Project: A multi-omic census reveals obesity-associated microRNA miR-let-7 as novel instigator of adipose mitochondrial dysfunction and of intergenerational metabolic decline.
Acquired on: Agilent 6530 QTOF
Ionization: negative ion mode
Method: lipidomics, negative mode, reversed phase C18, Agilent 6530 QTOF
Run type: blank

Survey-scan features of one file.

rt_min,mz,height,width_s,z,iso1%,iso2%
12.20,374.030,1.1e3,9,-,-,-
12.20,403.119,9.8e2,8,-,-,-
12.21,384.178,1.3e3,29,-,-,-
12.21,396.988,9.5e2,12,-,-,-
12.21,483.142,9.4e2,9,-,-,-
12.22,629.023,1.3e3,18,-,-,-
12.22,337.231,1.2e3,8,-,-,-
12.22,285.025,9.9e2,6,-,-,-
12.22,401.137,9.8e2,3,-,-,-
12.22,363.253,9.7e2,10,-,-,-
12.22,233.032,1.4e3,2,-,-,-
12.22,353.210,1.3e3,6,-,-,-
12.22,160.061,1.3e3,5,-,-,-
12.22,732.994,1.2e3,20,-,-,-
12.22,363.142,1.1e3,12,-,-,-
12.22,373.202,1.0e3,9,-,-,-
12.22,551.284,9.7e2,3,-,-,-
12.23,896.996,1.0e3,24,-,-,-
12.23,348.969,9.7e2,13,-,-,-
12.24,909.006,1.3e3,7,-,-,-
12.24,142.119,1.3e3,8,-,-,-
12.24,467.009,1.0e3,35,-,-,-
12.24,702.032,1.0e3,15,-,-,-
12.25,161.046,1.0e3,5,-,-,-
12.26,179.064,1.3e3,9,-,-,-
12.26,895.010,1.3e3,19,-,-,-
12.26,359.191,1.2e3,5,-,-,-
12.26,622.007,9.9e2,32,-,-,-
12.26,198.044,9.6e2,6,-,-,-
12.27,299.151,1.4e3,7,-,-,-
12.27,423.132,1.2e3,10,-,-,-
12.27,128.038,1.1e3,32,-,-,-
12.27,170.011,1.0e3,3,-,-,-
12.27,269.249,9.7e2,2,-,-,-
12.27,880.051,1.1e3,4,-,-,-
12.27,478.999,1.0e3,5,-,-,-
12.27,971.003,9.8e2,7,-,-,-
12.27,448.034,9.2e2,6,-,-,-
12.28,611.014,1.7e3,16,-,-,-
12.29,226.002,1.4e3,3,-,-,-
12.29,775.014,1.2e3,8,-,-,-
12.29,353.208,1.2e3,5,-,-,-
12.29,239.006,1.1e3,2,-,-,-
12.29,718.017,1.1e3,68,-,-,-
12.29,397.224,9.9e2,4,-,-,-
12.29,875.008,9.2e2,13,-,-,-
12.29,171.139,9.1e2,2,-,-,-
12.30,301.011,1.6e3,31,-,-,-
12.30,464.136,1.3e3,3,-,-,-
12.30,261.060,1.0e3,5,-,-,-
12.30,195.999,9.1e2,3,-,-,-
12.30,983.989,9.1e2,11,1,89,-
12.31,202.038,1.6e3,15,-,-,-
12.31,303.005,1.5e3,19,-,-,-
12.31,195.090,1.2e3,4,-,-,-
12.31,568.999,1.1e3,23,-,-,-
12.31,793.014,1.1e3,12,-,-,-
12.31,1062.012,1.1e3,45,-,-,-
12.31,255.018,1.1e3,7,-,-,-
12.31,978.991,9.8e2,26,-,-,-
12.31,857.003,9.3e2,22,-,-,-
12.31,363.987,9.1e2,9,-,-,-
12.31,663.036,1.6e3,16,-,-,-
12.31,139.010,1.3e3,15,-,-,-
12.31,182.992,9.6e2,4,-,-,-
12.32,337.236,1.1e3,6,-,-,-
12.33,401.132,1.2e3,4,-,-,-
12.33,733.001,1.2e3,16,-,-,-
12.33,383.017,1.1e3,32,-,-,-
12.33,609.998,1.1e3,35,-,-,-
12.34,134.050,1.7e3,80,-,-,-
12.34,171.104,1.1e3,4,-,-,-
12.35,554.013,1.5e3,60,-,-,-
12.35,381.226,1.0e3,9,-,-,-
12.35,702.025,9.1e2,2,-,-,-
12.36,192.963,1.0e3,25,-,-,-
12.36,627.219,9.3e2,5,-,-,-
12.36,423.000,1.3e3,6,-,-,-
12.36,182.995,1.1e3,15,-,-,-
12.36,775.005,1.0e3,4,-,-,-
12.37,449.016,1.6e3,19,-,-,-
12.37,376.104,1.5e3,20,-,-,-
12.37,547.019,1.2e3,20,-,-,-
12.37,808.976,1.2e3,4,-,-,-
12.37,367.031,1.1e3,3,-,-,-
12.37,363.139,9.7e2,6,-,-,-
12.37,825.008,9.3e2,18,-,-,-
12.39,359.189,1.3e3,10,-,-,-
12.39,718.024,1.1e3,10,-,-,-
12.39,306.220,1.1e3,5,-,-,-
12.39,483.136,9.3e2,6,-,-,-
12.40,181.073,1.1e3,4,-,-,-
12.40,456.030,9.8e2,9,-,-,-
12.40,1029.011,9.2e2,11,-,-,-
12.40,499.171,9.1e2,14,-,-,-
12.41,309.182,1.4e3,10,-,-,-
12.41,155.032,1.7e3,14,-,-,-
12.41,382.139,1.2e3,17,-,-,-
12.41,297.087,1.1e3,12,-,-,-
12.41,212.105,1.1e3,6,-,-,-
12.41,941.011,9.9e2,17,-,-,-
12.41,198.048,9.3e2,5,-,-,-
12.41,504.135,9.2e2,38,-,-,-
12.41,1136.981,9.1e2,4,-,-,-
12.42,375.000,1.6e3,14,-,-,-
12.42,146.977,1.2e3,11,-,-,-
12.42,203.106,1.1e3,35,-,-,-
12.42,909.001,9.9e2,7,-,-,-
12.43,851.005,1.2e3,27,-,-,-
12.43,169.067,1.1e3,11,-,-,-
12.43,363.138,9.8e2,8,-,-,-
12.43,363.254,9.7e2,3,-,-,-
12.44,937.002,1.5e3,31,-,-,-
12.44,469.279,1.3e3,13,-,-,-
12.44,303.009,9.9e2,7,-,-,-
12.44,195.996,9.9e2,14,-,-,-
12.44,160.061,9.1e2,12,-,-,-
12.45,423.125,1.4e3,9,-,-,-
12.45,174.004,1.3e3,2,-,-,-
12.45,422.994,1.2e3,4,-,-,-
12.46,421.159,1.2e3,16,-,-,-
12.46,808.984,9.1e2,6,-,-,-
12.46,353.209,1.4e3,4,-,-,-
12.46,445.991,1.1e3,18,-,-,-
12.46,417.323,9.5e2,11,-,-,-
12.47,195.086,1.1e3,6,-,-,-
12.47,568.011,9.6e2,7,-,-,-
12.47,1003.018,9.3e2,15,-,-,-
12.48,465.019,1.5e3,37,-,-,-
12.48,422.999,1.2e3,2,-,-,-
12.48,169.023,1.2e3,3,-,-,-
12.48,691.998,9.9e2,14,-,-,-
12.49,687.009,1.7e3,4,-,-,-
12.49,775.011,1.4e3,10,-,-,-
12.49,483.144,1.1e3,4,-,-,-
12.50,374.997,1.7e3,14,-,-,-
12.50,1012.986,1.2e3,50,-,-,-
12.50,367.024,1.0e3,7,-,-,-
12.50,1060.994,1.0e3,55,-,-,-
12.50,808.977,9.6e2,27,-,-,-
12.50,661.010,9.4e2,10,-,-,-
12.51,464.139,1.5e3,20,-,-,-
12.51,538.026,1.2e3,16,-,-,-
12.51,303.005,1.1e3,3,-,-,-
12.51,448.036,9.3e2,10,-,-,-
12.51,309.178,1.5e3,5,-,-,-
12.51,401.136,1.3e3,28,-,-,-
12.51,337.233,1.1e3,20,-,-,-
12.51,382.134,1.1e3,3,-,-,-
12.51,297.245,1.0e3,8,-,-,-
12.51,644.975,9.5e2,28,-,-,-
12.52,581.396,1.3e3,54,-,-,-
12.52,241.099,1.1e3,5,-,-,-
12.52,889.000,1.0e3,13,-,-,-
12.53,181.076,1.1e3,4,-,-,-
12.53,340.127,1.1e3,28,-,-,-
12.53,483.138,1.0e3,7,-,-,-
12.53,547.019,1.0e3,6,-,-,-
12.54,239.001,1.4e3,6,-,-,-
12.54,799.030,1.2e3,52,-,-,-
12.54,857.010,9.5e2,8,-,-,-
12.55,745.028,1.4e3,5,-,-,-
12.55,403.121,1.1e3,17,-,-,-
12.55,421.164,1.1e3,5,-,-,-
12.55,726.983,9.6e2,10,-,-,-
12.55,294.185,9.2e2,7,-,-,-
12.56,301.014,1.4e3,3,-,-,-
12.56,423.131,1.2e3,13,-,-,-
12.56,909.012,1.0e3,26,-,-,-
12.56,203.037,1.6e3,10,-,-,-
12.56,299.148,1.2e3,2,-,-,-
12.56,382.139,1.2e3,7,-,-,-
12.56,297.086,1.1e3,8,-,-,-
12.57,456.028,1.2e3,12,-,-,-
12.57,486.993,1.2e3,19,-,-,-
12.57,1119.026,1.0e3,4,-,-,-
12.57,169.069,9.8e2,3,-,-,-
12.58,875.010,1.1e3,17,-,-,-
12.59,303.001,1.2e3,4,-,-,-
12.59,286.188,1.0e3,38,-,-,-
12.59,297.251,9.4e2,4,-,-,-
12.60,270.095,1.3e3,26,-,-,-
12.60,374.029,1.1e3,18,-,-,-
12.60,903.001,9.6e2,13,-,-,-
12.60,465.999,9.3e2,5,-,-,-
12.60,1101.001,9.3e2,28,-,-,-
12.60,1045.011,9.2e2,8,-,-,-
12.60,182.992,1.1e3,5,-,-,-
12.60,1125.029,9.6e2,15,-,-,-
12.60,821.008,9.3e2,28,-,-,-
12.61,221.005,1.4e3,30,-,-,-
12.61,702.030,1.3e3,15,-,-,-
12.61,827.015,1.1e3,8,-,-,-
12.61,897.001,1.0e3,3,-,-,-
12.61,445.994,9.6e2,6,-,-,-
12.61,1176.973,9.6e2,19,-,-,-
12.61,116.933,9.5e2,8,-,-,-
12.62,269.247,1.2e3,5,-,-,-
12.62,289.028,1.1e3,7,-,-,-
12.63,356.970,1.4e3,19,-,-,-
12.63,139.009,1.3e3,7,-,-,-
12.63,793.009,1.2e3,22,-,-,-
12.63,1119.010,1.0e3,10,-,-,-
12.64,859.008,1.0e3,3,-,-,-
12.64,169.062,1.0e3,6,-,-,-
12.64,890.982,9.5e2,29,-,-,-
12.65,311.168,1.5e3,3,-,-,-
12.65,657.022,1.1e3,16,-,-,-
12.65,775.012,1.1e3,8,-,-,-
12.65,334.017,1.0e3,6,-,-,-
12.65,99.009,1.0e3,12,-,-,-
12.65,676.989,1.0e3,41,-,-,-
12.65,404.996,9.7e2,35,-,-,-
12.65,611.013,1.7e3,2,-,-,-
12.65,489.295,9.9e2,11,-,-,-
12.66,301.010,1.5e3,21,-,-,-
12.66,274.968,1.3e3,9,-,-,-
12.66,422.997,1.2e3,25,-,-,-
12.66,241.098,1.2e3,4,-,-,-
12.66,692.005,1.0e3,11,-,-,-
12.67,325.187,1.5e3,59,-,-,-
12.67,373.204,1.4e3,16,-,-,-
12.67,202.035,1.2e3,13,-,-,-
12.67,198.048,1.2e3,9,-,-,-
12.67,137.033,1.0e3,5,-,-,-
12.67,575.024,9.3e2,8,-,-,-
12.68,353.212,1.4e3,25,-,-,-
12.68,745.028,1.4e3,5,-,-,-
12.68,704.010,1.3e3,57,-,-,-
12.68,373.208,1.2e3,5,-,-,-
12.68,182.993,1.1e3,2,-,-,-
12.69,311.173,1.6e3,20,-,-,-
12.69,195.089,1.3e3,4,-,-,-
12.69,467.010,1.2e3,18,-,-,-
12.69,139.012,1.1e3,13,-,-,-
12.69,594.986,1.1e3,19,-,-,-
12.69,454.120,9.9e2,8,-,-,-
12.69,367.031,9.3e2,4,-,-,-
12.70,1094.984,1.0e3,40,-,-,-
12.70,445.994,9.2e2,3,-,-,-
12.70,179.064,1.5e3,27,-,-,-
12.70,486.991,1.2e3,26,-,-,-
12.70,181.071,1.2e3,4,-,-,-
12.70,465.020,1.2e3,25,-,-,-
12.70,499.169,1.0e3,15,-,-,-
12.70,889.000,9.5e2,20,-,-,-
12.71,376.104,1.3e3,67,-,-,-
12.71,226.985,1.2e3,27,-,-,-
12.71,483.134,9.2e2,3,-,-,-
12.71,758.991,9.1e2,4,-,-,-
12.72,895.014,1.4e3,25,-,-,-
12.72,958.979,1.4e3,94,-,-,-
12.72,827.010,1.4e3,24,-,-,-
12.72,676.985,1.3e3,7,-,-,-
12.73,880.045,1.4e3,67,-,-,-
12.73,157.125,1.1e3,63,-,-,-
12.75,478.992,1.7e3,41,-,-,-
12.75,449.013,1.6e3,18,-,-,-
12.75,949.011,1.4e3,50,-,-,-
12.75,219.011,1.2e3,7,-,-,-
12.75,192.964,1.1e3,27,-,-,-
12.75,171.139,9.3e2,6,-,-,-
12.75,799.041,1.1e3,2,-,-,-
12.75,198.048,1.0e3,4,-,-,-
12.75,932.996,9.7e2,14,-,-,-
12.75,498.024,9.6e2,4,-,-,-
12.75,644.979,9.2e2,9,-,-,-
12.75,991.000,9.2e2,11,-,-,-
12.75,155.078,9.1e2,10,-,-,-
12.76,352.217,1.6e3,54,-,-,-
12.76,568.996,1.3e3,17,-,-,-
12.76,102.938,1.3e3,48,-,-,-
12.76,217.170,1.0e3,8,-,-,-
12.76,650.015,9.3e2,23,-,-,-
12.77,718.019,1.3e3,27,-,-,-
12.77,269.245,1.3e3,5,-,-,-
12.77,375.001,1.2e3,2,-,-,-
12.77,274.965,1.2e3,5,-,-,-
12.77,486.997,1.1e3,8,-,-,-
12.78,768.997,1.4e3,4,-,-,-
12.78,850.998,1.2e3,17,-,-,-
12.78,161.049,1.0e3,4,-,-,-
12.78,856.999,9.5e2,3,-,-,-
12.79,171.103,1.4e3,14,-,-,-
12.79,299.149,1.3e3,9,-,-,-
12.79,421.162,1.0e3,4,-,-,-
12.80,775.007,1.4e3,8,-,-,-
12.80,382.140,1.3e3,6,-,-,-
12.80,181.073,1.1e3,10,-,-,-
12.80,383.014,1.0e3,6,-,-,-
12.80,299.192,9.1e2,3,-,-,-
12.80,1031.014,1.0e3,4,-,-,-
12.80,157.086,9.7e2,15,-,-,-
12.80,241.222,9.3e2,4,-,-,-
12.80,1340.986,9.2e2,8,-,-,-
12.81,174.006,1.4e3,60,-,-,-
12.81,799.027,1.0e3,4,-,-,-
12.81,857.012,9.6e2,11,-,-,-
12.82,182.992,1.3e3,10,-,-,-
12.82,881.025,1.0e3,48,-,-,-
12.82,219.010,1.0e3,4,-,-,-
12.82,610.000,9.8e2,11,-,-,-
12.82,456.027,9.7e2,4,-,-,-
12.82,676.995,9.2e2,3,-,-,-
12.82,726.981,9.2e2,21,-,-,-
12.82,1014.990,9.1e2,8,-,-,-
12.83,650.995,1.4e3,116,-,-,-
12.83,198.045,1.1e3,5,-,-,-
12.83,156.032,1.0e3,12,-,-,-
12.83,480.987,9.2e2,5,-,-,-
12.84,367.025,1.1e3,11,-,-,-
12.84,169.062,1.1e3,4,-,-,-
12.84,294.183,1.0e3,5,-,-,-
12.84,373.202,9.9e2,3,-,-,-
12.84,528.452,9.3e2,15,-,-,-
12.85,226.004,1.7e3,5,-,-,-
12.85,620.029,1.4e3,103,-,-,-
12.85,423.126,1.3e3,16,-,-,-
12.85,270.095,1.3e3,36,-,-,-
12.85,827.023,1.2e3,13,-,-,-
12.85,584.955,9.3e2,12,-,-,-
12.85,483.139,1.2e3,20,-,-,-
12.85,171.100,1.1e3,4,-,-,-
12.85,384.936,1.1e3,12,-,-,-
12.85,656.890,9.6e2,6,-,-,-
12.86,702.028,1.0e3,13,-,-,-
12.86,383.017,1.0e3,10,-,-,-
12.86,161.047,1.0e3,8,-,-,-
12.86,297.247,9.3e2,11,-,-,-
12.87,225.999,1.6e3,4,-,-,-
12.87,531.012,1.5e3,31,-,-,-
12.87,303.005,1.3e3,22,-,-,-
12.87,859.022,1.0e3,3,-,-,-
12.87,363.252,1.0e3,7,-,-,-
12.88,269.242,1.1e3,6,-,-,-
12.88,435.168,1.0e3,4,-,-,-
12.89,1119.029,1.3e3,7,1,51,-
12.89,997.010,1.2e3,21,-,-,-
12.89,373.206,1.2e3,13,-,-,-
12.89,327.114,9.1e2,6,-,-,-
12.89,299.144,1.2e3,4,-,-,-
12.89,353.211,1.2e3,25,-,-,-
12.89,482.161,1.1e3,4,-,-,-
12.89,401.132,1.1e3,10,-,-,-
12.89,629.997,9.8e2,6,-,-,-
12.89,480.981,9.2e2,3,-,-,-
12.90,337.236,1.3e3,14,-,-,-
12.90,448.036,1.0e3,6,-,-,-
12.90,644.981,9.4e2,5,-,-,-
12.91,239.003,1.4e3,37,-,-,-
12.91,375.002,1.4e3,4,-,-,-
12.91,732.997,1.4e3,42,-,-,-
12.91,146.970,1.2e3,3,-,-,-
12.91,274.967,1.1e3,14,-,-,-
12.91,1079.006,1.0e3,57,-,-,-
12.91,739.014,1.0e3,39,-,-,-
12.92,301.014,1.5e3,3,-,-,-
12.92,271.093,1.5e3,4,-,-,-
12.92,212.101,1.2e3,16,-,-,-
12.92,138.026,1.2e3,26,-,-,-
12.93,410.315,1.4e3,9,-,-,-
12.93,171.104,1.2e3,5,-,-,-
12.94,341.112,1.7e3,34,-,-,-
12.94,261.139,1.3e3,48,-,-,-
12.94,142.122,1.2e3,3,-,-,-
12.94,203.105,1.2e3,26,-,-,-
12.94,370.021,9.4e2,4,-,-,-
12.94,1102.995,9.3e2,6,-,-,-
12.94,139.011,1.3e3,20,-,-,-
12.95,909.013,1.0e3,11,-,-,-
12.95,334.018,9.1e2,15,-,-,-
12.96,663.040,1.7e3,27,-,-,-
12.96,382.138,1.2e3,8,-,-,-
12.96,527.996,1.0e3,47,-,-,-
12.96,706.974,1.0e3,6,-,-,-
12.96,202.036,1.0e3,7,-,-,-
12.96,297.245,1.0e3,5,-,-,-
12.97,169.068,1.0e3,6,-,-,-
12.98,449.019,1.3e3,5,-,-,-
12.98,547.021,1.2e3,34,-,-,-
12.98,102.937,1.2e3,9,-,-,-
12.98,219.008,1.2e3,16,-,-,-
12.98,624.969,1.1e3,3,-,-,-
12.98,370.013,9.8e2,12,-,-,-
12.98,808.986,9.7e2,10,-,-,-
12.99,702.026,1.1e3,5,-,-,-
12.99,456.030,1.0e3,14,-,-,-
12.99,284.271,9.7e2,17,-,-,-
12.99,157.089,9.3e2,5,-,-,-
12.99,171.100,1.3e3,9,-,-,-
12.99,170.014,9.7e2,4,-,-,-
12.99,374.036,9.5e2,4,-,-,-
13.00,636.017,1.7e3,56,-,-,-
13.00,327.116,1.3e3,24,-,-,-
13.00,609.993,1.2e3,2,-,-,-
13.00,676.989,9.2e2,3,-,-,-
13.01,375.000,1.5e3,3,-,-,-
13.01,464.136,1.4e3,5,-,-,-
13.01,309.181,1.3e3,11,-,-,-
13.01,1080.983,1.2e3,139,-,-,-
